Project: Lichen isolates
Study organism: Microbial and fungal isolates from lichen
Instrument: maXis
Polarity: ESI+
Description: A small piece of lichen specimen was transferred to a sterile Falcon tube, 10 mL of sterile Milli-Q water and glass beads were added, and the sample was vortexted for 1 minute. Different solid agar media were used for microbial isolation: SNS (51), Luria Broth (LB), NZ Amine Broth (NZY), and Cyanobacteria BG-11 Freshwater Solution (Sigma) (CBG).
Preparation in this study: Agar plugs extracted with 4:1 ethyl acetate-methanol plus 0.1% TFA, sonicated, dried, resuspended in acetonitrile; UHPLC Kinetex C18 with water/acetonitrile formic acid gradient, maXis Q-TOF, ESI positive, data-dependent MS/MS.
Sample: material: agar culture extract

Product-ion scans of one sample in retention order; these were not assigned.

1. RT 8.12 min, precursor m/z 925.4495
big peaks [> 20 %]: 922.0175	923.0135
mid-size peaks [5–20 %]: 922.4439	836.5611	677.9985	913.8377	668.4606	635.3947	776.5959	263.1530	657.2281	228.9040	789.9932	311.1743

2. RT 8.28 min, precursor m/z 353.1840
big peaks [> 20 %]: 351.1677	302.9779	338.1995	275.8032	350.1853	326.1492	312.1053	251.9008	156.0829	219.1391	343.1037	256.0306	328.1580	164.1084

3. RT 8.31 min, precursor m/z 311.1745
big peaks [> 20 %]: 309.1679	259.1773
mid-size peaks [5–20 %]: 253.1770	98.1312	296.2017	178.0970	124.0100	125.0383	88.9308	127.0407	169.0096	175.1108	143.0772	145.1056

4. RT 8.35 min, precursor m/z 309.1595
big peaks [> 20 %]: 195.1323	275.8592	221.9025	197.1169	243.9500	277.1831	254.1612	167.9888	259.0169	276.1138	92.9660	156.8870	295.9787	283.1163

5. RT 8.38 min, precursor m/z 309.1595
big peaks [> 20 %]: 209.7800	211.8897	260.0781	194.9348	253.1593	298.1535	181.0921	143.0922	208.2261	306.1516	123.0320	263.8536	209.8088	268.0115

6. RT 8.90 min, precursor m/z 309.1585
big peaks [> 20 %]: 291.0609	307.1621	263.0775	220.0587	237.1397	181.9768	265.9140	206.0798	222.8904	217.0515	281.0931	307.1969	184.8854	218.1525

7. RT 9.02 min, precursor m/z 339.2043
big peaks [> 20 %]: 337.1984	214.1524	307.8992	335.0618	284.0476	149.0809	235.1487	209.0855	229.0690	256.1446	111.1155	319.1909	138.0460	253.1875

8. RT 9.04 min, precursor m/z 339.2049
big peaks [> 20 %]: 337.1965	161.0680	210.0917	226.8637	132.1062	187.9541	302.0259	325.3660	272.1923	309.3756	234.1949	251.8724	331.1756	120.0829

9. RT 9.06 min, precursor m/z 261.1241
big peaks [> 20 %]: 181.1193	241.1863	203.0406	116.1462	199.8625	198.9631	189.1651	80.1120	133.9843	205.1790	226.9869	245.0023	96.0894	189.8665

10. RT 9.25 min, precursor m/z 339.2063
big peaks [> 20 %]: 337.1960	337.0985	109.1023	281.1369	301.1359	127.1120	183.8479	279.1448	72.8875	208.8153	280.1067	236.0747	242.0695	331.8745

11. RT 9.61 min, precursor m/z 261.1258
big peaks [> 20 %]: 119.0424	148.9013	259.1361	232.2372	161.1007	217.1809	214.1178	155.1442	135.1107	220.0679	157.0890	193.0857	218.0941

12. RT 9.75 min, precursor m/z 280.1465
big peaks [> 20 %]: 234.1507	132.1001
mid-size peaks [5–20 %]: 103.0547	262.1465	171.1169	206.1436	183.9130	196.9215	213.9229	114.0981	133.9150	119.0274	121.0644	179.9211

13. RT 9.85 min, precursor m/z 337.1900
big peaks [> 20 %]: 335.1829	331.6713	127.0962	221.0018	155.0300	263.2492	335.1567	335.2186	134.0737	151.8373	95.0850	244.0882	136.0120	283.9102

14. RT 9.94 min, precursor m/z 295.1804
big peaks [> 20 %]: 293.1710

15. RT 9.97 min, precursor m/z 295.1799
big peaks [> 20 %]: 293.1728

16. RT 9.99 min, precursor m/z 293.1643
big peaks [> 20 %]: 264.1578	82.9677	240.0241	171.8390	172.9209	226.9494	259.9114	93.8972	279.7939	272.1954	129.9917	176.2133	213.1637	254.9567

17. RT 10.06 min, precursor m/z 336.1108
big peaks [> 20 %]: 189.0511	260.0846	289.1596	295.9478	275.8789	130.0642	275.0795	190.0581	227.1454	240.0301	314.3030	277.1930	87.1193	157.8930

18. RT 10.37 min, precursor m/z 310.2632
big peaks [> 20 %]: 135.1362	100.0788	131.0308	280.1536	159.1187

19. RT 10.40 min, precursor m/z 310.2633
big peaks [> 20 %]: 250.0811	222.8552	239.8759	308.3469	199.9747	225.9201	202.8984	221.9054	289.0479	214.0683	308.1617

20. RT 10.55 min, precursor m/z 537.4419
big peaks [> 20 %]: 250.1765	310.2693	311.2703
mid-size peaks [5–20 %]: 251.1832	54.0685	230.0220	289.0848	312.2559	423.2698	224.0629	234.0879	233.0323	308.0042	312.2785

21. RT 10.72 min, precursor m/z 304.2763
big peaks [> 20 %]: 256.2607	257.2635	122.0795	280.8733	132.1174	271.3256
mid-size peaks [5–20 %]: 286.2758	263.9052	71.8782	125.9634	209.9460	60.9747	230.9406	67.9657

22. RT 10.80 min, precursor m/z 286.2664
big peaks [> 20 %]: 268.2634
mid-size peaks [5–20 %]: 269.2637	100.0886	244.2076	64.0001	149.0687
small peaks [≤ 5 %]: 279.9498	192.8725	241.1009	104.0721	213.8379	268.1903	47.0186	191.1873

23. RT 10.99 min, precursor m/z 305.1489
big peaks [> 20 %]: 135.0731	68.0409	250.9431	239.1725	124.1223	176.8286	116.1090	274.6988	303.2705	200.7824	217.9051	247.1252	129.0555	232.8614

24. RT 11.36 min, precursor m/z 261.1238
big peaks [> 20 %]: 129.9851	248.9152	187.0767	148.0504	173.8673	153.0469	259.1294	55.9106	202.1143	142.9511	143.1297	204.9710

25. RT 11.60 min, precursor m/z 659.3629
big peaks [> 20 %]: 392.2566	409.2800	410.2905	136.0779	455.1888	188.0712	205.0962	496.3132	320.2295	130.0643	247.1282
mid-size peaks [5–20 %]: 393.2664	132.0810	260.1233

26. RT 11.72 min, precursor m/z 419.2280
big peaks [> 20 %]: 294.8288	358.1475	378.0565	335.7067	380.9762	401.2503	300.0013	399.8123	201.1017	376.7882	325.3040	413.2962

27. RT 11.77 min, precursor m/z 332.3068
big peaks [> 20 %]: 284.2941	285.3012	252.2669	270.2808	299.2507	118.0909	275.2048	154.1565	251.8309	255.9983	94.0186	316.8592	287.8477	296.0229

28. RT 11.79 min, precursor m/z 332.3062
big peaks [> 20 %]: 284.2932
mid-size peaks [5–20 %]: 326.0117	122.0821	316.3099	267.8384	163.2092	201.9042	286.2928	313.8897	193.1103	290.8601	170.8095	285.2993	330.2951

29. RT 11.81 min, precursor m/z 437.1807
big peaks [> 20 %]: 131.0786	433.3828	374.1895	412.1851	226.9504	136.0632	214.1615	311.1738	393.3563	277.7997	395.2217	99.0599	422.3686	198.0205

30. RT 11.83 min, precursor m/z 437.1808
big peaks [> 20 %]: 346.1891	252.8779	360.1818	300.9615	417.1709	357.3656	392.8437	188.9076	392.2482	422.3806	365.2804	144.0740	218.8652	340.1643
